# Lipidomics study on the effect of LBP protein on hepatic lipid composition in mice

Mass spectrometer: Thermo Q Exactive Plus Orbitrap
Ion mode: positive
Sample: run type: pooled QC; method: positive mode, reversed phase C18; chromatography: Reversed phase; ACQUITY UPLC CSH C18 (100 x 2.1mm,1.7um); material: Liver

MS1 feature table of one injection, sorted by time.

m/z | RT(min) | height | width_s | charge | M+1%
590.5476 | 11.48 | 1.8e6 | 6 | - | -
565.5650 | 11.48 | 1.5e6 | 6 | - | -
580.5655 | 11.48 | 1.3e6 | 6 | - | -
645.4853 | 11.48 | 1.1e6 | 7 | - | -
675.5317 | 11.48 | 1.1e6 | 5 | - | -
666.6852 | 11.48 | 8.9e5 | 6 | - | -
754.5730 | 11.50 | 2.5e6 | 7 | 1 | 47
770.6019 | 11.50 | 2.4e6 | 7 | 1 | 43
803.6660 | 11.52 | 1.7e6 | 9 | - | -
1149.7973 | 11.52 | 1.5e6 | 6 | 1 | 73
804.6701 | 11.52 | 1.4e6 | 10 | - | -
1171.7763 | 11.52 | 1.0e6 | 5 | 1 | 83
1180.7743 | 11.52 | 8.6e5 | 21 | - | -
850.6668 | 11.56 | 7.2e6 | 8 | 1 | 58
664.6236 | 11.56 | 1.5e6 | 5 | 1 | 46
1134.7868 | 11.56 | 1.4e6 | 6 | 1 | 81
774.6334 | 11.59 | 1.1e7 | 8 | 1 | 51
341.3042 | 11.59 | 1.1e7 | 6 | 1 | 22
707.5006 | 11.59 | 1.0e7 | 6 | 1 | 51
669.5451 | 11.59 | 8.1e6 | 6 | 1 | 45
717.5423 | 11.59 | 6.5e6 | 7 | 1 | 52
1206.7898 | 11.59 | 6.1e6 | 25 | 1 | 67
740.6182 | 11.59 | 3.4e6 | 6 | 1 | 47
1189.7630 | 11.59 | 3.2e6 | 25 | 1 | 65
385.2729 | 11.59 | 1.8e6 | 6 | - | -
274.2733 | 11.59 | 1.8e6 | 53 | 1 | 19
367.3199 | 11.59 | 1.3e6 | 7 | - | -
733.5159 | 11.59 | 1.3e6 | 6 | 1 | 55
846.6338 | 11.61 | 1.8e6 | 7 | 1 | 51
311.2359 | 11.61 | 1.0e6 | 6 | - | -
854.6599 | 11.61 | 9.8e5 | 10 | - | -
612.5921 | 11.61 | 9.1e5 | 8 | 1 | 44
806.6040 | 11.63 | 1.3e7 | 6 | 1 | 50
327.2886 | 11.63 | 1.8e6 | 6 | - | -
916.6777 | 11.63 | 1.6e6 | 7 | 1 | 69
1211.7445 | 11.63 | 9.4e5 | 21 | 1 | 55
828.5860 | 11.63 | 9.3e5 | 5 | 1 | 37
629.5111 | 11.64 | 1.2e7 | 6 | 1 | 41
782.6039 | 11.64 | 8.9e6 | 7 | 1 | 46
606.5820 | 11.64 | 3.3e6 | 6 | 1 | 34
589.5176 | 11.64 | 1.9e6 | 6 | 1 | 31
645.4861 | 11.64 | 1.9e6 | 7 | 1 | 44
798.6352 | 11.64 | 1.5e6 | 7 | - | -
588.5717 | 11.64 | 1.0e6 | 6 | - | -
562.5544 | 11.67 | 1.0e7 | 5 | 1 | 39
785.2309 | 11.67 | 8.9e6 | 6 | - | -
602.5477 | 11.67 | 4.4e6 | 6 | 1 | 35
799.2466 | 11.67 | 1.9e6 | 6 | - | -
800.2460 | 11.67 | 1.6e6 | 6 | - | -
765.5754 | 11.67 | 1.3e6 | 24 | - | -
794.6415 | 11.67 | 1.3e6 | 10 | - | -
681.6880 | 11.67 | 1.1e6 | 5 | - | -
814.2821 | 11.67 | 1.1e6 | 5 | - | -
716.6174 | 11.69 | 1.2e7 | 7 | 1 | 48
671.5601 | 11.69 | 8.2e6 | 6 | 1 | 42
709.5158 | 11.69 | 7.0e6 | 7 | 1 | 54
890.6600 | 11.69 | 3.4e6 | 6 | 1 | 57
876.6826 | 11.69 | 2.4e6 | 7 | 1 | 60
389.3040 | 11.69 | 1.7e6 | 8 | 1 | 25
759.3002 | 11.69 | 1.5e6 | 5 | - | -
743.1965 | 11.69 | 1.4e6 | 5 | 1 | 59
671.5017 | 11.69 | 1.3e6 | 8 | 1 | 37
653.5503 | 11.69 | 1.3e6 | 6 | 1 | 53
801.2440 | 11.69 | 1.3e6 | 6 | - | -
678.6031 | 11.69 | 1.3e6 | 8 | 1 | 44
615.5338 | 11.69 | 1.1e6 | 7 | 1 | 34
633.5457 | 11.69 | 9.3e5 | 7 | - | -
655.5270 | 11.71 | 7.2e6 | 8 | 1 | 42
704.5556 | 11.71 | 3.3e6 | 6 | 1 | 52
353.3039 | 11.71 | 9.8e5 | 8 | - | -
269.2257 | 11.73 | 5.3e6 | 7 | 1 | 23
1232.8051 | 11.73 | 1.0e6 | 19 | - | -
798.5987 | 11.75 | 4.6e6 | 7 | 1 | 52
828.6899 | 11.75 | 3.7e6 | 6 | 1 | 58
541.4605 | 11.75 | 2.4e6 | 6 | 1 | 36
796.6647 | 11.75 | 2.2e6 | 5 | 1 | 61
523.4501 | 11.75 | 2.2e6 | 6 | 1 | 47
586.5187 | 11.75 | 1.6e6 | 6 | 1 | 32
664.6223 | 11.75 | 9.8e5 | 7 | - | -
648.5195 | 11.77 | 1.3e7 | 6 | 1 | 44
625.4436 | 11.77 | 8.4e6 | 6 | 1 | 40
824.6136 | 11.77 | 3.8e6 | 6 | 1 | 52
1222.9413 | 11.77 | 2.5e6 | 5 | 1 | 69
704.5850 | 11.77 | 2.1e6 | 6 | 1 | 59
1228.9003 | 11.77 | 2.0e6 | 5 | - | -
690.5655 | 11.77 | 1.8e6 | 6 | 1 | 55
756.5888 | 11.77 | 1.2e6 | 7 | 1 | 50
829.6491 | 11.77 | 1.1e6 | 12 | 1 | 41
856.6787 | 11.77 | 1.0e6 | 7 | 1 | 65
730.5736 | 11.79 | 1.6e7 | 7 | 1 | 45
632.5974 | 11.79 | 1.0e7 | 6 | 1 | 50
614.5869 | 11.79 | 3.8e6 | 5 | 1 | 38
654.5791 | 11.79 | 2.8e6 | 6 | 1 | 46
802.5705 | 11.79 | 1.8e6 | 5 | 1 | 64
827.6706 | 11.79 | 1.6e6 | 6 | - | -
641.4175 | 11.79 | 1.5e6 | 6 | - | -
752.6384 | 11.79 | 8.6e5 | 6 | - | -
719.5580 | 11.81 | 4.0e6 | 8 | 1 | 44
770.6487 | 11.81 | 3.7e6 | 6 | 1 | 55
606.5814 | 11.81 | 2.6e6 | 5 | - | -
764.6395 | 11.81 | 1.6e6 | 17 | 1 | 61
742.6345 | 11.81 | 1.6e6 | 10 | 1 | 54
803.6820 | 11.81 | 1.2e6 | 5 | - | -
697.5760 | 11.81 | 8.7e5 | 4 | - | -
800.6511 | 11.83 | 1.3e7 | 6 | 1 | 46
591.4958 | 11.83 | 6.1e6 | 5 | 1 | 43
775.6697 | 11.83 | 2.3e6 | 5 | - | -
838.6280 | 11.83 | 1.7e6 | 6 | 1 | 56
851.6365 | 11.85 | 6.4e6 | 7 | 1 | 51
646.5772 | 11.85 | 2.9e6 | 5 | - | -
551.5021 | 11.85 | 2.2e6 | 13 | 1 | 41
629.5480 | 11.85 | 1.9e6 | 8 | - | -
1404.1696 | 11.85 | 1.8e6 | 11 | 1 | 118
203.6682 | 11.87 | 1.4e7 | 6 | - | -
203.6743 | 11.89 | 8.6e6 | 6 | - | -
946.7169 | 11.91 | 1.3e7 | 6 | 1 | 65
586.5404 | 11.91 | 5.1e6 | 8 | 1 | 41
301.2291 | 11.91 | 3.1e6 | 6 | - | -
819.6517 | 11.91 | 1.0e6 | 14 | - | -
1600.3425 | 11.93 | 1.1e7 | 5 | 1 | 107
819.6931 | 11.93 | 8.0e6 | 7 | 1 | 47
892.6775 | 11.93 | 3.7e6 | 7 | 1 | 52
843.6637 | 11.93 | 2.6e6 | 9 | - | -
1574.3248 | 11.95 | 9.1e6 | 6 | 1 | 83
361.2726 | 11.95 | 6.0e6 | 6 | 1 | 14
683.4990 | 11.95 | 3.5e6 | 6 | 1 | 34
287.2360 | 11.95 | 2.9e6 | 6 | - | -
732.5885 | 11.95 | 2.1e6 | 9 | - | -
627.5327 | 11.97 | 3.3e6 | 8 | 1 | 40
825.6221 | 11.97 | 2.2e6 | 9 | 1 | 58
1207.0760 | 11.97 | 1.9e6 | 3 | - | -
681.4834 | 11.97 | 8.6e5 | 15 | - | -
782.6048 | 11.99 | 9.7e6 | 7 | 1 | 59
595.5294 | 11.99 | 9.3e6 | 6 | 1 | 37
714.6022 | 11.99 | 7.5e6 | 7 | - | -
1212.0332 | 11.99 | 7.1e6 | 6 | 1 | 85
633.4848 | 11.99 | 6.8e6 | 6 | 1 | 35
716.5805 | 11.99 | 2.2e6 | 4 | - | -
826.6688 | 11.99 | 1.0e6 | 15 | - | -
756.5879 | 12.00 | 4.4e6 | 6 | 1 | 49
1221.3433 | 12.00 | 9.0e5 | 4 | - | -
866.6613 | 12.02 | 7.4e6 | 6 | 1 | 48
1238.0475 | 12.02 | 7.1e6 | 9 | 1 | 84
839.6994 | 12.02 | 2.4e6 | 9 | - | -
680.4793 | 12.02 | 1.8e6 | 19 | - | -
653.5718 | 12.02 | 1.4e6 | 8 | - | -
693.5636 | 12.02 | 1.2e6 | 6 | 1 | 48
1264.0628 | 12.06 | 1.5e7 | 7 | 1 | 80
800.6588 | 12.06 | 5.6e6 | 6 | 1 | 41
594.5814 | 12.06 | 2.1e6 | 7 | - | -
782.6493 | 12.06 | 1.8e6 | 8 | - | -
1259.1064 | 12.06 | 1.7e6 | 4 | - | -
265.2519 | 12.06 | 1.1e6 | 7 | - | -
728.5816 | 12.06 | 1.1e6 | 7 | - | -
552.5707 | 12.08 | 2.0e6 | 6 | 1 | 43
582.5804 | 12.08 | 1.6e6 | 6 | - | -
740.6175 | 12.08 | 1.3e6 | 4 | 1 | 52
771.6363 | 12.12 | 3.5e6 | 6 | 1 | 52
868.6766 | 12.14 | 4.4e6 | 7 | 1 | 61
700.5870 | 12.16 | 4.4e6 | 5 | 1 | 45
712.6083 | 12.16 | 2.7e6 | 6 | 1 | 52
692.5814 | 12.16 | 2.2e6 | 12 | 1 | 32
365.3041 | 12.16 | 2.2e6 | 7 | 1 | 22
740.5816 | 12.16 | 1.8e6 | 7 | - | -
652.6239 | 12.16 | 1.5e6 | 7 | 1 | 57
874.6659 | 12.16 | 9.3e5 | 8 | 1 | 72
758.6047 | 12.18 | 6.2e6 | 7 | 1 | 48
692.6175 | 12.18 | 3.2e6 | 9 | 1 | 53
806.6048 | 12.18 | 9.8e5 | 6 | - | -
269.2258 | 12.20 | 1.7e7 | 5 | 1 | 21
874.7836 | 12.20 | 8.6e6 | 7 | 1 | 56
629.5499 | 12.20 | 8.6e6 | 7 | 1 | 46
647.5600 | 12.20 | 6.3e6 | 7 | 1 | 49
367.3198 | 12.20 | 6.0e6 | 6 | 1 | 23
685.5163 | 12.20 | 5.5e6 | 8 | 1 | 40
748.5833 | 12.20 | 5.2e6 | 6 | 1 | 44
1290.0745 | 12.20 | 4.1e6 | 7 | 1 | 88
877.8028 | 12.20 | 3.4e6 | 14 | - | -
848.7675 | 12.20 | 3.3e6 | 6 | 1 | 56
646.5353 | 12.20 | 2.5e6 | 6 | - | -
896.7681 | 12.20 | 2.3e6 | 6 | 1 | 68
263.2363 | 12.20 | 2.2e6 | 6 | - | -
850.7813 | 12.20 | 2.0e6 | 9 | 1 | 47
745.6218 | 12.20 | 1.7e6 | 5 | - | -
1208.8043 | 12.20 | 1.7e6 | 27 | 1 | 64
721.7168 | 12.20 | 1.5e6 | 7 | - | -
639.6228 | 12.20 | 1.4e6 | 5 | - | -
846.7532 | 12.20 | 1.3e6 | 6 | 1 | 63
665.6556 | 12.20 | 1.0e6 | 7 | - | -
870.7528 | 12.20 | 1.0e6 | 10 | - | -
687.5745 | 12.20 | 9.8e5 | 29 | - | -
641.5112 | 12.20 | 9.7e5 | 18 | - | -
682.5404 | 12.20 | 8.7e5 | 23 | 1 | 50
566.5494 | 12.21 | 8.2e6 | 7 | 1 | 40
842.6612 | 12.21 | 6.8e6 | 8 | 1 | 54
1263.1137 | 12.21 | 3.7e6 | 7 | - | -
707.7021 | 12.21 | 1.4e6 | 7 | 1 | 57
812.5428 | 12.21 | 1.3e6 | 59 | - | -
1204.7750 | 12.21 | 1.2e6 | 30 | 1 | 84
411.3974 | 12.21 | 1.2e6 | 6 | - | -
722.7204 | 12.21 | 1.1e6 | 7 | - | -
466.4975 | 12.21 | 1.0e6 | 5 | - | -
506.4711 | 12.23 | 6.2e6 | 6 | 1 | 43
1237.0967 | 12.23 | 4.8e6 | 6 | 1 | 91
695.7010 | 12.23 | 4.3e6 | 6 | 1 | 47
746.6043 | 12.23 | 3.7e6 | 7 | 1 | 51
681.6858 | 12.23 | 3.6e6 | 6 | 1 | 46
666.5650 | 12.23 | 2.3e6 | 5 | 1 | 44
667.6697 | 12.23 | 1.7e6 | 6 | - | -
639.6373 | 12.23 | 1.7e6 | 8 | - | -
738.6237 | 12.23 | 1.7e6 | 8 | 1 | 58
632.5372 | 12.23 | 1.6e6 | 6 | - | -
301.2287 | 12.23 | 1.6e6 | 19 | - | -
558.5595 | 12.23 | 1.4e6 | 6 | - | -
520.5081 | 12.23 | 1.1e6 | 8 | 1 | 30
264.2679 | 12.23 | 1.1e6 | 7 | - | -
796.5815 | 12.23 | 1.1e6 | 8 | 1 | 37
974.7446 | 12.23 | 1.0e6 | 6 | - | -
1236.1510 | 12.23 | 9.4e5 | 4 | - | -
285.2205 | 12.25 | 4.8e6 | 6 | 1 | 22
800.6146 | 12.25 | 4.0e6 | 7 | 1 | 49
274.2733 | 12.25 | 1.7e6 | 32 | - | -
850.6291 | 12.25 | 1.6e6 | 4 | - | -
792.6690 | 12.27 | 1.5e7 | 5 | 1 | 47
782.6050 | 12.27 | 2.4e6 | 8 | - | -
948.7298 | 12.27 | 9.6e5 | 9 | 1 | 69
202.6669 | 12.27 | 9.2e5 | 5 | - | -
718.5975 | 12.29 | 5.5e6 | 7 | 1 | 57
837.6801 | 12.29 | 3.0e6 | 7 | 1 | 59
902.6972 | 12.29 | 2.0e6 | 7 | 1 | 48
905.8335 | 12.29 | 1.1e6 | 5 | - | -
848.6361 | 12.29 | 1.0e6 | 4 | - | -
1289.1262 | 12.31 | 2.9e6 | 6 | 1 | 85
676.5866 | 12.31 | 1.3e6 | 13 | - | -
638.6059 | 12.31 | 1.1e6 | 9 | - | -
1240.1842 | 12.31 | 1.0e6 | 11 | 1 | 83
733.7172 | 12.32 | 1.0e7 | 7 | 1 | 60
1314.1991 | 12.32 | 8.5e6 | 5 | 1 | 98
1292.2167 | 12.32 | 8.2e6 | 5 | 1 | 95
691.6739 | 12.32 | 6.8e6 | 7 | 1 | 45
690.6499 | 12.32 | 5.9e6 | 7 | - | -
684.5694 | 12.32 | 4.7e6 | 6 | 1 | 45
719.7010 | 12.32 | 3.3e6 | 7 | 1 | 55
824.6149 | 12.32 | 3.2e6 | 6 | 1 | 62
704.6654 | 12.32 | 2.1e6 | 7 | 1 | 63
610.5920 | 12.32 | 2.1e6 | 7 | 1 | 43
808.6193 | 12.32 | 1.3e6 | 7 | 1 | 50
766.6540 | 12.35 | 1.3e7 | 7 | 1 | 49
806.6461 | 12.35 | 1.3e7 | 7 | 1 | 51
688.5858 | 12.35 | 7.6e6 | 7 | 1 | 50
690.6022 | 12.35 | 5.0e6 | 18 | - | -
876.6829 | 12.35 | 2.4e6 | 11 | 1 | 67
1452.2505 | 12.35 | 1.2e6 | 7 | 1 | 85
822.6220 | 12.35 | 1.0e6 | 6 | - | -
1288.1843 | 12.36 | 2.8e6 | 6 | 1 | 67
1266.2012 | 12.36 | 1.4e6 | 6 | 1 | 124
852.6811 | 12.36 | 1.3e6 | 8 | 1 | 59
693.5401 | 12.36 | 1.3e6 | 8 | 1 | 54
642.5794 | 12.38 | 1.6e7 | 6 | 1 | 42
721.7165 | 12.38 | 3.5e6 | 7 | 1 | 48
707.7018 | 12.38 | 2.9e6 | 6 | 1 | 42
664.6327 | 12.38 | 1.6e6 | 6 | - | -
1262.1693 | 12.38 | 1.5e6 | 10 | 1 | 81
693.6825 | 12.38 | 1.3e6 | 8 | - | -
678.6494 | 12.38 | 9.4e5 | 5 | - | -
668.6534 | 12.40 | 1.0e7 | 5 | 1 | 46
903.8186 | 12.40 | 1.7e6 | 8 | - | -
928.8303 | 12.40 | 1.1e6 | 6 | - | -
926.8133 | 12.40 | 1.1e6 | 19 | - | -
804.6460 | 12.42 | 1.5e6 | 6 | 1 | 54
1191.7777 | 12.42 | 1.1e6 | 38 | 1 | 78
960.7327 | 12.44 | 1.2e7 | 5 | 1 | 62
669.5429 | 12.44 | 8.8e6 | 5 | 1 | 40
742.5969 | 12.44 | 3.8e6 | 6 | 1 | 47
849.6805 | 12.44 | 3.0e6 | 6 | 1 | 61
858.6363 | 12.44 | 2.5e6 | 6 | 1 | 65
685.5163 | 12.44 | 1.9e6 | 4 | - | -
647.5614 | 12.44 | 1.8e6 | 5 | 1 | 49
982.7154 | 12.44 | 1.7e6 | 4 | - | -
942.7229 | 12.44 | 1.3e6 | 5 | 1 | 53
859.7234 | 12.44 | 1.1e6 | 10 | - | -
826.6278 | 12.44 | 9.8e5 | 12 | 1 | 52
900.7262 | 12.44 | 8.7e5 | 19 | 1 | 61
523.4497 | 12.44 | 8.7e5 | 5 | - | -
860.7299 | 12.46 | 1.1e6 | 9 | 1 | 69
992.7603 | 12.46 | 8.8e5 | 6 | - | -
855.6915 | 12.48 | 1.4e6 | 8 | 1 | 72
301.2299 | 12.48 | 1.1e6 | 13 | - | -
1602.3591 | 12.50 | 1.5e7 | 5 | 1 | 99
200.4176 | 12.50 | 1.2e7 | 8 | 2 | 14
839.6378 | 12.50 | 7.0e6 | 8 | 1 | 54
200.4236 | 12.50 | 6.5e6 | 8 | 2 | 15
200.6682 | 12.50 | 6.1e6 | 8 | - | -
676.5855 | 12.50 | 4.4e6 | 6 | 1 | 44
200.6743 | 12.50 | 3.3e6 | 8 | - | -
1624.3431 | 12.50 | 2.5e6 | 5 | 1 | 151
1223.9996 | 12.50 | 1.4e6 | 5 | 2 | 173
830.6614 | 12.50 | 1.0e6 | 13 | 1 | 55
832.6192 | 12.53 | 3.3e6 | 6 | 1 | 56
752.6402 | 12.53 | 8.5e5 | 13 | 1 | 69
626.5704 | 12.55 | 3.1e6 | 6 | 1 | 34
691.6054 | 12.55 | 2.4e6 | 18 | - | -
880.6757 | 12.55 | 2.2e6 | 5 | 1 | 59
631.5270 | 12.55 | 1.9e6 | 9 | 1 | 61
808.6179 | 12.55 | 1.7e6 | 5 | - | -
301.2232 | 12.55 | 9.3e5 | 15 | - | -
776.6518 | 12.57 | 8.8e6 | 8 | 1 | 52
1177.8259 | 12.57 | 1.2e6 | 5 | 1 | 68
891.6507 | 12.57 | 1.2e6 | 12 | 1 | 53
831.6947 | 12.57 | 1.0e6 | 12 | - | -
652.5871 | 12.59 | 6.6e6 | 8 | 1 | 49
716.6180 | 12.59 | 4.6e6 | 7 | 1 | 40
657.5421 | 12.59 | 4.1e6 | 5 | - | -
622.6133 | 12.59 | 2.3e6 | 5 | 1 | 39
672.5928 | 12.59 | 2.0e6 | 7 | 1 | 43
655.5669 | 12.59 | 1.3e6 | 8 | 1 | 42
721.5722 | 12.59 | 1.1e6 | 5 | 1 | 68
798.6316 | 12.59 | 1.0e6 | 7 | 1 | 43
673.5164 | 12.59 | 9.0e5 | 8 | - | -
859.2494 | 12.61 | 1.0e7 | 7 | - | -
878.6972 | 12.61 | 3.8e6 | 7 | 1 | 47
208.0565 | 12.61 | 2.5e6 | 5 | - | -
208.3065 | 12.61 | 2.1e6 | 5 | 2 | 39
208.5560 | 12.61 | 1.9e6 | 5 | - | -
208.0628 | 12.61 | 1.4e6 | 5 | - | -
208.3129 | 12.61 | 1.2e6 | 5 | - | -
860.2695 | 12.64 | 1.4e7 | 7 | 1 | 83
596.5972 | 12.64 | 7.2e6 | 5 | 1 | 36
873.2653 | 12.64 | 3.5e6 | 7 | - | -
874.2650 | 12.64 | 3.2e6 | 7 | - | -
875.2636 | 12.64 | 3.0e6 | 7 | 1 | 59
740.6144 | 12.64 | 1.7e6 | 5 | - | -
618.5793 | 12.64 | 1.7e6 | 5 | - | -
213.1634 | 12.64 | 1.5e6 | 7 | - | -
648.5926 | 12.64 | 1.3e6 | 5 | - | -
201.1634 | 12.64 | 1.3e6 | 7 | - | -
549.4655 | 12.64 | 9.5e5 | 5 | - | -
766.6544 | 12.66 | 2.1e6 | 16 | - | -
812.6963 | 12.66 | 1.6e6 | 5 | - | -
674.6068 | 12.66 | 1.0e6 | 8 | - | -
688.6208 | 12.68 | 2.9e6 | 7 | 1 | 46
1136.8006 | 12.68 | 8.9e5 | 5 | - | -
666.6389 | 12.70 | 1.1e7 | 7 | 1 | 45
680.5821 | 12.70 | 3.7e6 | 7 | 1 | 49
852.6823 | 12.70 | 3.5e6 | 8 | 1 | 61
714.6025 | 12.70 | 3.1e6 | 7 | 1 | 58
708.6131 | 12.70 | 2.1e6 | 5 | 1 | 43
596.5432 | 12.70 | 1.3e6 | 7 | - | -
799.6835 | 12.70 | 1.2e6 | 5 | - | -
719.5585 | 12.70 | 1.2e6 | 5 | 1 | 52
820.6617 | 12.70 | 9.8e5 | 5 | - | -
690.6023 | 12.72 | 1.1e7 | 7 | 1 | 46
648.6283 | 12.72 | 9.3e6 | 5 | 1 | 49
695.5579 | 12.72 | 3.4e6 | 7 | 1 | 46
786.6815 | 12.72 | 1.5e6 | 6 | - | -
670.6097 | 12.72 | 1.4e6 | 7 | 1 | 45
794.6857 | 12.72 | 1.3e6 | 14 | 1 | 64
692.6651 | 12.72 | 1.3e6 | 7 | 1 | 57
856.6744 | 12.72 | 1.1e6 | 7 | - | -
810.6363 | 12.72 | 1.1e6 | 6 | - | -
759.6387 | 12.72 | 9.3e5 | 7 | - | -
678.6036 | 12.72 | 9.2e5 | 8 | 1 | 42
718.6322 | 12.72 | 8.6e5 | 5 | - | -
735.7329 | 12.74 | 5.9e6 | 7 | 1 | 48
640.6228 | 12.74 | 5.1e6 | 5 | 1 | 40
652.5872 | 12.74 | 4.8e6 | 7 | 1 | 43
721.7172 | 12.74 | 4.3e6 | 7 | 1 | 55
1290.1989 | 12.74 | 3.0e6 | 5 | - | -
678.6502 | 12.74 | 2.8e6 | 7 | - | -
918.6922 | 12.74 | 2.6e6 | 8 | 1 | 63
657.5446 | 12.74 | 2.2e6 | 7 | - | -
672.5681 | 12.74 | 2.0e6 | 7 | 1 | 68
732.6140 | 12.74 | 1.6e6 | 7 | 1 | 54
707.7018 | 12.74 | 1.3e6 | 5 | 1 | 60
760.6423 | 12.74 | 1.3e6 | 7 | 1 | 43
679.6712 | 12.74 | 1.0e6 | 5 | - | -
771.6091 | 12.74 | 9.1e5 | 15 | 1 | 59
706.5975 | 12.76 | 2.0e6 | 8 | 1 | 48
834.6359 | 12.76 | 1.8e6 | 8 | 1 | 47
1264.1837 | 12.76 | 1.2e6 | 5 | - | -
734.6280 | 12.76 | 1.2e6 | 8 | 1 | 42
709.7171 | 12.79 | 2.8e6 | 7 | 1 | 50
695.7018 | 12.79 | 2.2e6 | 7 | 1 | 48
744.5914 | 12.79 | 1.4e6 | 5 | 1 | 58
681.6860 | 12.79 | 8.5e5 | 7 | - | -
630.5791 | 12.81 | 1.2e7 | 7 | 1 | 43
267.2102 | 12.81 | 6.4e6 | 7 | 1 | 22
692.5817 | 12.81 | 5.1e6 | 5 | 1 | 48
720.6127 | 12.81 | 3.5e6 | 7 | 1 | 47
854.6935 | 12.81 | 1.4e6 | 18 | - | -
652.6344 | 12.81 | 1.3e6 | 8 | - | -
697.5368 | 12.81 | 1.3e6 | 5 | - | -
932.7883 | 12.83 | 9.2e5 | 19 | - | -
631.4930 | 12.85 | 1.3e7 | 6 | 1 | 45
653.4742 | 12.85 | 3.6e6 | 6 | 1 | 44
660.6285 | 12.85 | 2.9e6 | 6 | 1 | 57
676.5508 | 12.85 | 2.6e6 | 6 | 1 | 36
746.6290 | 12.85 | 1.7e6 | 8 | 1 | 56
820.6618 | 12.88 | 1.6e7 | 6 | 1 | 55
780.6695 | 12.88 | 1.4e7 | 5 | 1 | 51
